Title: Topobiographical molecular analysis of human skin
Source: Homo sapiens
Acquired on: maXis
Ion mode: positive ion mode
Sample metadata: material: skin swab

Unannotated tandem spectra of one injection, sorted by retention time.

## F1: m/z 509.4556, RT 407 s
127.148;84,
133.086;311,
151.107;78,
161.122;78,
175.098;70,
177.114;261,
183.208;189,
221.141;186,
239.155;212,
258.995;73,
265.166;75,
271.263;142,
283.173;226,
318.203;78,
327.201;999,
328.201;261,
329.199;107,
384.250;81

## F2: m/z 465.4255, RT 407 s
91.055;67,
133.085;489,
177.112;510,
183.206;132,
195.120;145,
221.137;91,
221.167;64,
224.965;64,
227.237;102,
239.145;89,
271.261;110,
283.175;999,
284.184;175,
315.284;148,
337.166;70,
342.746;64,
463.272;62,
463.305;94

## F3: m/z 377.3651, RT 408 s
105.043;118,
106.066;90,
107.065;90,
109.033;82,
131.006;86,
133.085;501,
134.086;94,
141.162;114,
144.075;90,
149.060;90,
151.095;172,
173.061;90,
177.110;165,
183.209;90,
195.123;999,
196.126;90,
255.086;90,
337.086;90

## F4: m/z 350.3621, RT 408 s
101.962;52,
124.900;50,
127.146;76,
133.086;139,
134.090;52,
141.159;78,
151.097;999,
152.099;104,
184.224;48,
199.206;56,
260.122;54,
267.153;46,
271.264;48,
291.123;50,
294.122;52,
333.187;61,
333.298;358,
334.299;150

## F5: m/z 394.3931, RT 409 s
127.145;44,
133.086;117,
141.163;21,
151.096;118,
157.096;24,
177.111;126,
183.207;51,
194.910;22,
195.123;999,
196.127;128,
271.261;27,
377.325;689,
378.325;178,
379.331;29

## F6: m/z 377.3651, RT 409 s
107.076;93,
113.134;67,
127.150;143,
128.155;73,
131.086;73,
133.087;253,
141.003;67,
141.183;79,
145.113;64,
151.097;122,
161.091;90,
177.112;134,
195.121;999,
196.122;114,
287.285;82,
333.311;64,
338.211;67,
345.257;70

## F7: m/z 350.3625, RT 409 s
99.119;64,
100.967;51,
105.033;51,
105.073;51,
107.072;105,
133.087;192,
134.090;56,
149.126;59,
151.097;999,
152.099;95,
172.029;72,
183.205;56,
227.198;51,
228.251;56,
251.208;51,
333.298;315,
333.347;56,
334.301;97

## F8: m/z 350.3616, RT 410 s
113.134;63,
125.132;41,
127.148;41,
133.033;45,
133.086;108,
133.109;48,
151.096;999,
152.096;134,
153.110;43,
161.134;52,
183.210;56,
287.086;47,
287.120;54,
292.073;47,
295.252;48,
329.182;47,
333.300;384,
334.303;45

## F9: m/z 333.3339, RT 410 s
105.033;307,
111.080;54,
127.150;68,
132.930;60,
133.081;65,
133.099;52,
149.059;999,
150.064;209,
151.095;122,
222.073;65,
252.236;60,
260.857;60,
280.105;52,
285.095;52,
288.709;54,
297.707;62,
312.730;76,
315.228;54

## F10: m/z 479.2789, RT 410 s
105.069;64,
122.050;59,
127.148;57,
133.087;300,
141.983;66,
163.079;69,
177.113;138,
261.185;59,
271.265;111,
282.132;59,
283.175;487,
284.178;103,
297.083;64,
381.717;64,
399.309;229,
415.171;89,
465.380;999,
466.386;153

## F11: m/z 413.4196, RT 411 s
105.068;167,
111.116;176,
115.054;167,
119.083;167,
142.075;117,
145.102;242,
159.115;205,
160.120;167,
161.133;155,
163.148;125,
173.135;163,
187.149;180,
201.160;180,
213.163;192,
213.191;121,
255.211;351,
395.368;999,
396.372;443

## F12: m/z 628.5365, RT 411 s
106.037;75,
159.119;90,
163.063;90,
213.164;123,
297.254;93,
311.256;105,
337.109;178,
355.327;114,
366.226;78,
367.353;75,
395.368;169,
413.213;78,
413.378;999,
414.381;340,
415.386;205,
431.391;346,
432.391;84,
563.861;90

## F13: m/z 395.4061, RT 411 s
105.067;40,
133.088;227,
149.131;44,
157.101;45,
159.116;42,
177.113;82,
183.211;77,
195.122;999,
196.126;164,
199.150;47,
211.149;52,
233.230;51,
241.195;45,
257.238;63,
294.126;49,
331.173;42,
377.330;325,
378.330;280

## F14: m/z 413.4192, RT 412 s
95.088;98,
106.074;106,
107.084;98,
119.086;96,
121.102;103,
131.087;106,
133.102;129,
137.135;152,
159.117;181,
173.133;103,
177.126;116,
201.165;103,
255.209;111,
259.206;106,
273.224;124,
395.366;999,
396.369;441,
397.370;137

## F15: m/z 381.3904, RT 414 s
97.102;374,
105.070;374,
117.068;260,
131.086;203,
133.101;292,
144.092;317,
145.100;999,
151.148;463,
153.105;292,
159.119;439,
161.128;203,
190.939;219,
199.145;236,
233.221;317,
241.191;252,
261.260;317,
275.271;227,
294.126;219

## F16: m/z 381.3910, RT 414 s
105.069;863,
119.085;999,
141.072;590,
145.098;817,
146.104;772,
147.117;794,
157.103;727,
159.116;840,
161.138;613,
194.195;568,
199.145;704,
207.202;840,
213.162;886,
218.047;613,
247.245;568,
261.254;999,
271.237;613,
281.181;568

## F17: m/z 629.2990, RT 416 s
106.037;518,
131.075;389,
133.082;425,
137.130;407,
163.075;999,
205.197;463,
213.133;389,
261.117;389,
279.147;481,
285.011;407,
317.204;463,
337.103;425,
347.266;389,
357.091;407,
394.194;425,
403.198;425,
575.407;518,
609.519;444

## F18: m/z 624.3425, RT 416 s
105.031;239,
134.099;83,
143.075;90,
150.830;83,
163.076;999,
164.079;160,
166.094;101,
255.228;83,
337.108;184,
369.134;87,
370.148;97,
427.358;173,
445.366;250,
446.369;194,
540.323;83,
567.816;90,
601.548;83,
603.300;94

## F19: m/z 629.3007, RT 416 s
105.033;666,
137.128;321,
156.071;321,
163.076;999,
164.081;357,
185.048;321,
238.235;345,
261.109;518,
337.103;321,
338.112;333,
427.354;616,
428.363;592,
430.387;321,
458.298;407,
486.265;321,
531.314;345,
569.721;357,
626.596;345

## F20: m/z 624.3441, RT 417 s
105.033;261,
135.114;78,
163.076;999,
164.081;224,
221.114;273,
306.735;87,
337.105;290,
338.108;128,
369.131;160,
370.142;93,
409.350;90,
427.356;235,
428.355;105,
434.075;81,
436.320;99,
445.371;206,
446.379;99,
621.431;116

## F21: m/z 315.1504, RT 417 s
105.035;380,
105.069;48,
115.009;66,
131.987;59,
149.060;999,
150.063;117,
151.067;59,
177.091;51,
209.112;51,
219.072;59,
251.198;48,
259.209;54,
263.239;51,
296.110;48,
313.257;54

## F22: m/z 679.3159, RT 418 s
221.143;22,
337.104;443,
338.108;112,
339.112;22,
365.136;999,
366.139;251,
367.144;21,
677.484;30

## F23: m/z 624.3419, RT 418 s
105.033;436,
149.026;60,
163.075;999,
164.080;136,
221.113;164,
237.159;60,
239.120;65,
281.135;63,
337.102;263,
369.137;130,
427.180;63,
427.355;86,
428.360;86,
443.056;68,
589.443;63,
607.261;78,
620.439;63,
621.443;120

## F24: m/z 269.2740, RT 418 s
97.089;74,
99.081;74,
108.084;96,
117.007;81,
118.079;78,
163.157;120,
192.183;85,
209.115;89,
211.203;145,
212.208;89,
226.061;81,
229.166;81,
229.216;999,
230.219;195,
247.125;85,
247.229;298,
267.126;78,
267.158;220

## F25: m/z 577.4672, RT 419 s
131.082;45,
133.102;60,
211.148;44,
267.163;176,
285.175;156,
303.184;145,
304.174;59,
337.104;108,
397.346;999,
398.350;287,
399.354;85,
415.355;175,
416.358;68,
495.371;148,
496.375;57,
513.379;46,
514.387;75,
575.410;219

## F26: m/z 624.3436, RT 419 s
105.034;476,
108.043;59,
133.088;43,
141.119;43,
163.075;999,
164.080;151,
165.078;61,
189.092;41,
221.115;367,
261.107;58,
364.280;46,
369.131;225,
370.129;59,
413.375;48,
427.175;53,
431.382;51,
589.457;46,
607.256;87

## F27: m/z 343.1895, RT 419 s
86.872;47,
105.035;397,
105.079;54,
116.072;49,
132.100;101,
134.992;54,
135.116;49,
141.001;47,
155.107;49,
163.075;999,
164.079;247,
186.037;49,
205.123;52,
229.223;49,
269.143;47,
303.145;56,
313.268;56,
334.208;47

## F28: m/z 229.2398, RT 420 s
95.086;222,
97.102;271,
101.058;278,
103.075;999,
109.100;458,
111.116;416,
117.092;430,
121.105;271,
125.098;354,
131.108;701,
139.112;264,
149.059;756,
149.131;319,
159.136;472,
173.154;284,
187.169;201,
191.177;500,
209.189;250

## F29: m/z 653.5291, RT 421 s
133.087;30,
177.112;27,
337.105;999,
338.109;217,
339.106;49,
365.135;48,
571.460;27,
645.451;26,
646.450;22

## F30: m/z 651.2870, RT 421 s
105.032;37,
133.085;51,
161.117;49,
175.096;33,
330.250;37,
337.104;999,
338.107;283,
338.156;38,
339.111;81,
361.734;36,
372.784;36,
434.095;40,
495.768;33,
572.292;33,
598.090;33,
644.943;77,
645.448;47,
645.952;48

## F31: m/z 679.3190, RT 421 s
105.037;35,
172.805;32,
188.103;35,
195.071;38,
198.104;39,
219.944;32,
308.231;33,
336.731;32,
337.104;628,
338.104;116,
365.135;999,
366.139;329,
367.141;38,
562.926;38,
593.518;36,
669.426;38,
677.363;35,
677.463;71

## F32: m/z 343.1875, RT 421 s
105.033;256,
106.034;107,
121.103;115,
135.114;50,
137.137;60,
163.075;999,
164.078;131,
223.099;50,
249.270;58,
251.247;60,
280.228;55,
295.228;52,
307.184;55,
307.258;55,
318.980;50,
324.702;50,
325.261;58,
341.264;52

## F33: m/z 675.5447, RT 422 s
90.932;29,
100.044;31,
149.061;42,
166.081;31,
277.137;33,
308.199;33,
335.146;29,
337.103;628,
365.136;999,
366.138;165,
467.344;32,
495.263;31,
541.204;29,
550.019;37,
556.923;32,
672.449;33,
672.525;40,
673.426;29

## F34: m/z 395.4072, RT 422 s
105.070;341,
133.088;276,
133.101;399,
145.101;465,
147.116;510,
159.118;580,
173.132;259,
175.148;296,
195.123;999,
199.147;304,
241.196;370,
255.210;280,
275.270;420,
287.272;300,
289.289;296,
377.324;810,
378.330;354,
393.352;358

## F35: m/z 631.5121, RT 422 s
133.089;59,
146.089;52,
177.110;77,
189.016;59,
221.134;52,
243.096;71,
261.108;311,
337.105;123,
338.102;117,
409.127;321,
507.197;123,
508.192;61,
520.548;59,
553.419;61,
623.430;77,
625.909;85,
629.234;999,
629.498;65

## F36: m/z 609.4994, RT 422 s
124.080;246,
133.086;541,
163.076;491,
252.173;162,
267.121;206,
337.109;179,
352.249;240,
395.367;999,
396.371;530,
416.075;268,
457.311;167,
509.402;156,
526.427;179,
531.387;854,
532.388;469,
600.929;212,
601.429;302,
603.398;251

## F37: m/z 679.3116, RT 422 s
131.088;31,
140.079;32,
142.935;32,
147.122;29,
158.996;29,
215.094;29,
261.220;32,
295.221;33,
337.103;535,
338.109;189,
365.135;999,
366.139;338,
367.143;41,
557.405;37,
558.395;45,
631.385;36,
677.353;308,
677.439;43

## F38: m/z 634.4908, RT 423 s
133.087;377,
177.112;133,
266.192;127,
293.138;127,
337.104;212,
365.131;143,
420.198;175,
514.370;143,
553.421;127,
570.296;127,
622.942;250,
623.940;138,
631.238;244,
631.444;999,
631.948;388,
632.301;165,
632.444;366,
632.948;191

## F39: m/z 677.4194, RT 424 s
125.934;32,
163.076;31,
195.099;31,
239.083;33,
289.229;33,
337.103;644,
338.103;54,
365.135;999,
366.139;257,
367.146;44,
384.188;36,
387.253;31,
424.349;35,
557.404;126,
559.407;47,
577.439;55,
616.035;31,
675.464;39

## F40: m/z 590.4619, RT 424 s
102.069;95,
133.088;126,
251.069;88,
254.153;88,
317.703;92,
333.190;92,
337.105;129,
377.207;109,
411.358;153,
421.238;115,
427.365;126,
578.907;285,
579.411;282,
581.895;105,
587.422;774,
587.925;999,
588.431;581,
588.931;238

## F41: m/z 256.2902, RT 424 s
107.996;236,
111.080;191,
123.116;173,
125.098;191,
151.116;209,
163.075;999,
182.171;182,
199.147;209,
211.063;182,
215.920;191,
219.207;136,
237.224;327,
241.104;182,
252.951;182

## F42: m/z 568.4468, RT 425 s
102.069;87,
118.094;84,
133.086;260,
177.112;162,
221.140;113,
276.152;92,
399.025;104,
464.251;89,
556.899;543,
557.396;240,
557.903;153,
558.391;176,
559.372;482,
559.875;153,
565.408;999,
565.911;849,
566.411;860,
566.917;127

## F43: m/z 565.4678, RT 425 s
102.070;279,
133.086;324,
143.108;261,
171.120;234,
175.152;234,
230.160;288,
251.128;288,
285.149;270,
305.250;279,
441.260;252,
461.774;315,
495.848;270,
536.165;252,
556.894;999,
557.402;558,
557.908;423,
559.379;351,
563.368;279

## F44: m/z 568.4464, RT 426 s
131.072;130,
133.085;214,
225.120;135,
291.201;135,
318.193;158,
378.295;141,
391.255;158,
458.772;147,
556.892;203,
557.398;169,
558.339;152,
559.376;333,
565.410;999,
565.581;158,
565.799;147,
565.910;847,
566.413;265,
566.912;316

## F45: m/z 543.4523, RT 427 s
117.096;453,
133.085;573,
177.111;586,
210.119;319,
221.146;373,
254.141;319,
286.305;399,
337.104;719,
349.769;360,
377.212;439,
422.243;413,
492.352;346,
510.005;333,
534.885;999,
535.387;653,
537.358;679,
537.422;346,
537.857;399

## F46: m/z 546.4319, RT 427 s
102.064;168,
133.085;103,
166.086;108,
189.114;138,
232.119;116,
233.081;125,
243.162;116,
337.104;370,
418.285;121,
439.268;103,
534.887;357,
535.386;245,
535.880;151,
538.354;112,
543.396;999,
543.900;495,
544.392;168,
544.855;142

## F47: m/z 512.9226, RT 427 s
199.125;613,
200.094;636,
210.134;704,
232.133;591,
233.083;613,
243.081;636,
361.670;636,
370.267;591,
371.787;613,
406.234;591,
406.755;772,
414.760;999,
416.741;704,
417.232;659,
417.740;591,
501.336;613,
504.864;886,
511.341;636

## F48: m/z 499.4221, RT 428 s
102.068;77,
133.087;145,
177.112;71,
199.122;58,
221.139;91,
285.276;59,
384.238;66,
392.748;157,
393.251;69,
482.342;90,
490.857;999,
491.361;536,
491.860;154,
492.363;75,
493.337;360,
493.836;182,
494.339;63,
497.354;66

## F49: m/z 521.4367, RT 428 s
133.084;291,
144.082;164,
220.036;157,
265.107;157,
273.288;170,
285.274;200,
373.207;164,
396.289;194,
415.264;303,
479.789;182,
489.352;164,
491.362;170,
493.827;206,
504.361;260,
512.868;999,
513.371;630,
515.346;557,
515.852;460

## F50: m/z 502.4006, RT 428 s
133.089;115,
199.128;171,
221.139;155,
261.107;94,
295.687;113,
333.195;161,
395.229;273,
439.205;99,
490.856;704,
491.359;756,
491.861;406,
492.368;131,
493.336;509,
493.839;426,
494.335;95,
499.369;999,
499.871;738,
500.372;211

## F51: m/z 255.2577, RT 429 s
95.085;169,
109.102;134,
111.116;134,
121.100;169,
123.118;163,
125.096;198,
135.117;224,
149.132;221,
153.127;345,
163.077;243,
163.148;453,
167.144;253,
177.165;171,
181.160;227,
195.174;142,
219.209;999,
220.216;190,
237.221;517

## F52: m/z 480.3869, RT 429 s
102.064;102,
133.088;231,
177.112;285,
285.280;96,
362.222;285,
373.209;135,
384.219;160,
468.844;653,
469.345;644,
469.847;256,
471.321;999,
471.823;407,
472.323;247,
472.834;128,
477.356;442,
477.860;391,
478.353;179,
478.870;96

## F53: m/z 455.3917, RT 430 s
210.111;70,
295.690;72,
325.290;94,
328.298;72,
329.304;112,
340.209;259,
341.231;67,
351.203;162,
351.699;77,
438.320;87,
446.832;999,
447.331;954,
447.834;139,
449.309;544,
449.354;152,
449.812;281,
450.308;107,
452.802;70

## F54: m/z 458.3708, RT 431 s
133.087;171,
141.109;87,
177.111;109,
232.129;99,
348.724;91,
351.195;295,
351.702;93,
438.310;80,
446.834;124,
447.331;132,
447.835;175,
448.341;91,
449.308;999,
449.812;382,
450.315;83,
455.350;97,
455.844;182,
456.354;118

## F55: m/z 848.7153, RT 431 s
133.085;466,
177.110;293,
221.136;160,
265.160;169,
285.276;218,
309.185;155,
329.306;200,
397.244;160,
441.257;164,
441.471;124,
529.319;178,
549.338;133,
583.284;142,
759.332;133,
831.597;999,
832.596;648,
846.519;120,
846.603;155

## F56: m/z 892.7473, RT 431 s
127.153;600,
135.084;685,
166.076;742,
245.097;571,
283.262;543,
337.213;685,
396.812;999,
411.372;571,
635.362;657,
737.385;571,
807.539;543,
820.986;685,
875.616;828,
876.634;428,
889.546;828,
890.399;457,
890.564;657

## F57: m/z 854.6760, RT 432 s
167.082;198,
176.103;279,
195.146;234,
233.071;207,
311.193;234,
322.999;198,
365.136;243,
393.294;198,
395.217;189,
436.186;198,
537.344;198,
671.846;198,
685.318;252,
688.992;243,
752.657;198,
833.600;351,
850.642;999,
851.651;477

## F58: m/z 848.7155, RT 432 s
111.117;328,
121.066;328,
133.091;808,
210.119;342,
221.143;493,
237.168;342,
251.003;342,
407.236;328,
488.288;328,
514.703;342,
537.247;342,
592.466;424,
611.483;342,
831.602;999,
832.615;342,
833.618;342,
845.517;479,
845.583;356

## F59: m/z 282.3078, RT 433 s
97.101;191,
109.103;287,
111.116;274,
114.089;161,
121.101;161,
125.132;217,
135.118;374,
156.140;174,
163.147;239,
170.153;243,
184.165;235,
207.208;226,
243.232;309,
244.246;174,
247.240;899,
248.247;287,
261.241;200,
265.250;999

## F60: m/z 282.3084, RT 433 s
109.103;280,
111.079;177,
111.119;299,
114.090;299,
121.100;269,
128.110;192,
135.116;313,
149.129;243,
153.129;346,
170.154;225,
177.162;218,
184.173;214,
191.180;225,
195.173;276,
243.232;648,
247.240;954,
264.272;188,
265.252;999

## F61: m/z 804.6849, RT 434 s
133.082;360,
157.099;225,
285.274;297,
293.181;594,
305.174;216,
311.190;900,
312.190;198,
329.212;198,
330.200;261,
353.224;198,
414.892;198,
442.287;261,
461.274;207,
503.265;216,
547.403;729,
548.411;207,
787.579;999,
788.582;540

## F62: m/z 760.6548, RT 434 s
89.065;87,
117.090;124,
133.084;305,
141.178;87,
177.111;244,
178.114;81,
211.066;81,
221.136;169,
266.160;85,
285.277;311,
327.203;103,
329.302;175,
435.366;100,
547.334;100,
743.550;999,
744.558;522,
745.552;94,
757.419;85

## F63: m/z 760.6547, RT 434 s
133.086;177,
177.111;321,
219.120;162,
221.138;137,
265.166;141,
285.281;278,
309.189;224,
329.303;94,
366.142;94,
397.250;105,
397.374;119,
411.357;101,
417.350;130,
655.503;105,
743.545;999,
744.555;346,
745.552;119,
746.582;133

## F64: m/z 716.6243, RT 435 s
132.074;75,
133.086;286,
163.119;67,
177.112;110,
221.141;89,
265.169;81,
285.278;286,
309.185;207,
329.306;135,
337.102;135,
503.305;245,
504.311;73,
656.494;86,
699.525;999,
700.526;471,
701.531;151,
713.427;108,
714.487;78

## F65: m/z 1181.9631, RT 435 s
145.048;31,
175.149;31,
258.192;30,
327.265;30,
331.198;30,
337.130;36,
411.361;999,
412.363;362,
413.366;155,
414.376;47,
429.374;125,
430.384;44,
591.424;783,
591.544;44,
592.425;203,
593.429;65,
594.433;47,
804.367;30

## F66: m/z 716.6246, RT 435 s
117.091;75,
127.147;85,
133.086;265,
161.116;69,
177.111;255,
221.139;125,
265.162;87,
285.276;181,
329.308;146,
337.105;84,
353.216;103,
441.274;61,
459.282;61,
503.306;96,
699.525;999,
700.526;313,
701.535;135,
714.431;58

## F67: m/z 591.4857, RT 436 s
105.070;31,
109.064;24,
135.119;26,
145.102;23,
157.099;23,
175.115;20,
187.145;23,
393.356;28,
411.362;999,
412.367;342,
413.366;45,
429.374;97,
430.374;55

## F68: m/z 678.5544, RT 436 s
93.070;25,
114.101;28,
166.086;31,
174.891;29,
180.123;25,
233.059;35,
263.836;31,
317.197;26,
337.105;382,
338.106;102,
362.185;31,
365.134;999,
366.135;156,
646.380;26,
654.433;28,
674.537;31,
675.531;54,
676.554;35

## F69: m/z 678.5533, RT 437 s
94.076;34,
102.068;32,
123.118;32,
221.954;34,
223.144;32,
243.154;34,
275.139;34,
319.151;32,
330.229;44,
337.105;731,
338.109;157,
339.115;40,
365.136;999,
366.141;176,
367.141;48,
658.506;40,
674.536;44,
676.439;50

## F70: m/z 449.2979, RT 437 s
97.100;70,
151.097;78,
164.996;78,
173.100;104,
174.910;70,
209.135;70,
227.165;81,
235.039;78,
289.243;70,
303.149;70,
310.109;74,
347.321;70,
369.298;999,
370.301;289,
371.308;89,
414.807;78,
434.336;92,
449.301;159

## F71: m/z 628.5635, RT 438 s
117.092;53,
133.085;185,
141.164;76,
177.113;231,
221.140;91,
241.247;45,
265.164;82,
283.175;57,
285.281;198,
286.285;56,
309.191;58,
329.304;113,
330.309;53,
397.238;47,
415.252;247,
611.474;999,
612.479;409,
613.476;174

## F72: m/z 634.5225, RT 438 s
117.089;442,
141.112;500,
145.087;480,
177.113;500,
187.077;442,
209.141;404,
221.132;423,
293.135;519,
293.167;538,
309.175;442,
319.148;442,
319.183;442,
365.137;711,
394.972;423,
613.472;557,
614.495;577,
630.495;577,
631.498;999

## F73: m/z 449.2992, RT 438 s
129.025;76,
133.086;58,
138.014;64,
155.072;61,
156.094;61,
167.072;61,
168.989;79,
173.082;61,
203.066;61,
234.232;79,
237.120;58,
369.298;999,
370.297;248,
396.297;67,
410.344;61,
435.223;64,
447.306;64,
447.342;82

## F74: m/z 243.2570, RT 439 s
95.087;390,
103.075;999,
109.102;238,
121.101;257,
123.116;238,
125.098;247,
131.110;409,
137.132;238,
139.113;285,
159.136;533,
163.146;324,
167.145;257,
173.147;352,
187.117;238,
187.170;324,
205.199;324,
211.141;266,
223.206;381
